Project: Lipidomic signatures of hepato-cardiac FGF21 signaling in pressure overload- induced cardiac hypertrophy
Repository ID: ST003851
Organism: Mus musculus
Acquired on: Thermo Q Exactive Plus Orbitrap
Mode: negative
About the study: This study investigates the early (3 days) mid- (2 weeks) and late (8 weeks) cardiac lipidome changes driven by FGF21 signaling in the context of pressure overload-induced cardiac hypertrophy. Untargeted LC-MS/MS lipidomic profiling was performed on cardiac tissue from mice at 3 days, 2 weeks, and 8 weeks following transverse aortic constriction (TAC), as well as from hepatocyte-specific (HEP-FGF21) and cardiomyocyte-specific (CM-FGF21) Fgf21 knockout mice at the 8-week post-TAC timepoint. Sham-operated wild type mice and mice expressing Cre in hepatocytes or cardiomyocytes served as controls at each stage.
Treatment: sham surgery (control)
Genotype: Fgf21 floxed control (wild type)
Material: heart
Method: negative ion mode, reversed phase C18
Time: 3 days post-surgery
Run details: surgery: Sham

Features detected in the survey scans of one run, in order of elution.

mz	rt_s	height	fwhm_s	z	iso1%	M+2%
539.0351	413	6.9e4	24	-	-	-
525.0557	413	6.3e4	20	-	-	-
838.5413	414	2.0e5	18	-	-	-
415.0030	414	9.2e4	4	-	-	-
235.0031	414	8.9e4	12	-	-	-
509.0076	414	8.7e4	6	-	-	-
447.0094	414	7.1e4	7	-	-	-
801.5655	414	6.4e4	4	-	-	-
399.0099	415	8.1e4	13	-	-	-
569.0242	415	7.3e4	26	-	-	-
940.5378	415	1.1e5	7	-	-	-
252.9939	415	7.5e4	7	-	-	-
693.0381	415	6.7e4	10	-	-	-
224.9978	416	6.5e4	6	-	-	-
267.0098	416	1.2e5	8	-	-	-
363.0295	416	1.1e5	13	-	-	-
202.9964	416	1.0e5	9	-	-	-
655.0409	416	7.9e4	7	-	-	-
417.0013	416	7.6e4	3	-	-	-
493.0131	416	7.4e4	7	-	-	-
633.0373	416	6.9e4	24	-	-	-
791.7075	417	1.5e5	6	-	-	-
617.0256	417	9.1e4	7	-	-	-
381.0200	417	8.9e4	17	-	-	-
445.0320	417	7.9e4	15	-	-	-
297.1628	417	7.7e4	26	-	-	-
507.0283	417	6.3e4	20	-	-	-
349.0135	418	1.4e5	12	-	-	-
790.7020	418	1.4e5	5	-	-	-
781.5214	418	1.2e5	9	-	-	-
974.4912	418	1.2e5	6	-	-	-
285.0005	418	1.0e5	5	-	-	-
367.0040	418	8.6e4	11	-	-	-
220.9837	418	8.3e4	20	-	-	-
591.0480	418	7.6e4	13	-	-	-
975.4898	418	2.0e5	14	-	-	-
477.0379	418	8.6e4	14	-	-	-
860.5458	419	1.9e5	12	-	-	-
796.5291	419	1.6e5	4	-	-	-
249.0190	419	9.2e4	10	-	-	-
311.1691	420	1.5e5	25	-	-	-
763.1980	420	1.4e5	9	-	-	-
816.5333	420	1.1e5	7	-	-	-
767.5246	420	1.6e5	9	-	-	-
780.5186	421	2.4e5	13	-	-	-
910.4391	423	2.3e5	15	-	-	-
459.0113	423	9.1e4	8	-	-	-
856.5889	424	1.4e5	11	-	-	-
473.2827	424	8.8e4	11	-	-	-
921.4602	425	1.4e5	9	-	-	-
485.0260	425	1.1e5	4	-	-	-
233.1542	426	1.2e5	4	-	-	-
413.0060	426	1.1e5	7	-	-	-
533.0428	426	8.1e4	10	-	-	-
283.0012	427	1.1e5	9	-	-	-
258.9008	427	9.5e4	7	-	-	-
559.0418	427	8.5e4	5	-	-	-
453.0185	427	7.3e4	7	-	-	-
786.5666	428	2.1e5	8	-	-	-
580.4953	428	1.6e5	6	1	51	-
463.0227	428	1.1e5	5	-	-	-
903.5956	428	1.0e5	5	-	-	-
284.9999	428	9.9e4	8	-	-	-
289.0110	428	9.2e4	4	-	-	-
529.0315	428	7.6e4	6	-	-	-
503.0163	428	7.3e4	4	-	-	-
820.4233	428	1.6e5	4	-	-	-
212.9973	428	8.1e4	5	-	-	-
821.4275	429	1.5e5	4	-	-	-
339.2003	429	8.0e4	6	-	-	-
229.0089	429	8.0e4	6	-	-	-
846.4383	429	7.7e4	6	-	-	-
291.0073	429	6.6e4	7	-	-	-
381.0200	430	9.9e4	16	-	-	-
334.9976	430	9.3e4	4	-	-	-
268.9856	430	8.7e4	12	-	-	-
365.0248	430	8.2e4	5	-	-	-
267.0063	430	7.6e4	5	-	-	-
162.9974	430	7.3e4	5	-	-	-
936.4556	431	2.0e5	14	-	-	-
222.9993	431	1.2e5	10	-	-	-
515.0153	431	1.0e5	5	-	-	-
351.0090	431	9.9e4	10	-	-	-
349.0137	431	9.4e4	18	-	-	-
429.0371	431	9.1e4	5	-	-	-
186.9977	431	8.7e4	7	-	-	-
333.0184	431	8.1e4	4	-	-	-
230.9879	431	7.6e4	9	-	-	-
187.0965	431	6.4e4	5	-	-	-
301.0122	432	8.5e4	10	-	-	-
192.9883	432	8.5e4	7	-	-	-
204.9395	432	7.6e4	6	-	-	-
886.4556	432	3.0e5	8	1	84	-
675.0471	432	7.6e4	10	-	-	-
195.0065	432	7.6e4	5	-	-	-
537.0177	432	7.4e4	8	-	-	-
539.0349	432	7.3e4	8	-	-	-
397.0316	433	9.0e4	7	-	-	-
182.9864	433	8.4e4	7	-	-	-
405.0178	433	8.3e4	7	-	-	-
159.0649	433	8.2e4	4	-	-	-
743.5251	434	1.4e5	9	-	-	-
341.0048	434	9.5e4	8	-	-	-
789.2537	434	9.0e4	8	-	-	-
437.0237	434	8.4e4	8	-	-	-
933.4168	434	6.7e4	4	-	-	-
561.0368	434	9.7e4	11	-	-	-
409.0139	434	9.5e4	9	-	-	-
209.0034	434	8.9e4	8	-	-	-
577.0327	434	8.8e4	10	-	-	-
541.0506	434	8.5e4	8	-	-	-
348.9932	434	6.7e4	10	-	-	-
832.5512	435	2.0e5	7	-	-	-
317.0069	435	1.1e5	10	-	-	-
431.0163	435	1.1e5	18	-	-	-
339.0086	435	1.0e5	14	-	-	-
449.0068	435	7.3e4	19	-	-	-
774.5389	436	2.2e5	9	-	-	-
265.0106	436	1.1e5	9	-	-	-
363.0297	436	1.1e5	5	-	-	-
315.0078	436	9.4e4	7	-	-	-
563.0164	436	8.8e4	10	-	-	-
565.0121	436	8.6e4	19	-	-	-
591.0480	436	8.2e4	8	-	-	-
331.0226	436	8.0e4	20	-	-	-
321.0181	436	7.0e4	36	-	-	-
687.0308	436	6.3e4	5	-	-	-
806.5733	436	3.4e5	10	-	-	-
152.9953	436	1.1e5	19	-	-	-
212.9972	436	1.1e5	7	-	-	-
787.7992	436	1.1e5	8	-	-	-
545.0258	436	1.0e5	21	-	-	-
745.5030	436	9.9e4	11	-	-	-
169.0857	436	8.0e4	8	-	-	-
202.9387	436	7.6e4	8	-	-	-
274.9960	436	6.8e4	6	-	-	-
189.0071	436	6.2e4	9	-	-	-
774.5460	437	2.9e5	6	1	61	-
775.5311	437	1.8e5	6	-	-	-
285.0005	437	1.4e5	6	-	-	-
463.0227	437	1.4e5	20	-	-	-
661.0315	437	1.1e5	7	-	-	-
403.0227	438	1.1e5	14	-	-	-
397.0311	438	9.2e4	12	-	-	-
533.0064	438	8.6e4	12	-	-	-
358.9969	438	6.6e4	5	-	-	-
868.5357	438	2.0e5	8	1	62	-
856.5121	438	1.6e5	14	-	-	-
379.0037	438	9.1e4	9	-	-	-
383.0154	439	1.4e5	14	-	-	-
373.0113	439	1.4e5	10	-	-	-
267.0099	439	1.2e5	16	-	-	-
234.9996	439	9.5e4	38	-	-	-
983.4959	439	9.0e4	14	1	99	-
491.0345	439	7.7e4	4	-	-	-
820.5516	439	7.6e4	13	-	-	-
838.5778	439	2.1e5	9	-	-	-
849.4491	439	1.9e5	10	-	-	-
756.5192	439	1.4e5	11	1	50	-
284.9970	439	9.7e4	10	-	-	-
543.0467	439	9.2e4	33	-	-	-
217.0086	439	8.8e4	8	-	-	-
555.0459	439	6.9e4	4	-	-	-
655.0224	439	6.7e4	10	-	-	-
215.0091	440	2.5e5	79	-	-	-
916.5388	440	2.5e5	8	-	-	-
880.5983	440	2.4e5	9	-	-	-
547.0217	440	9.9e4	12	-	-	-
949.5451	440	9.4e4	5	-	-	-
281.0056	440	9.0e4	27	-	-	-
435.0277	440	8.8e4	9	-	-	-
583.0398	440	8.8e4	39	-	-	-
507.0280	440	8.0e4	6	-	-	-
425.0255	440	6.5e4	7	-	-	-
609.0392	440	6.4e4	12	-	-	-
591.0282	440	6.4e4	28	-	-	-
766.5399	441	1.4e5	7	1	50	-
333.0182	441	1.0e5	9	-	-	-
579.0279	441	8.3e4	25	-	-	-
725.0438	441	7.8e4	8	-	-	-
199.0014	441	7.6e4	4	-	-	-
951.4903	442	3.2e5	10	1	57	21
159.9775	442	1.8e5	38	-	-	-
246.9998	442	1.1e5	16	-	-	-
511.0401	442	8.4e4	33	-	-	-
483.0089	442	8.4e4	41	-	-	-
950.4914	442	1.8e5	11	-	-	-
226.9943	442	1.3e5	36	-	-	-
948.5441	442	1.2e5	12	-	-	-
152.9956	442	1.0e5	10	-	-	-
565.0489	442	9.5e4	38	-	-	-
190.9927	442	9.3e4	22	-	-	-
381.0187	442	7.7e4	4	-	-	-
571.0410	442	7.4e4	25	-	-	-
481.0130	442	7.2e4	91	-	-	-
221.0038	442	6.8e4	19	-	-	-
255.0061	442	6.6e4	24	-	-	-
351.0091	443	1.4e5	32	-	-	-
209.0035	443	1.2e5	6	-	-	-
224.9966	443	7.5e4	27	-	-	-
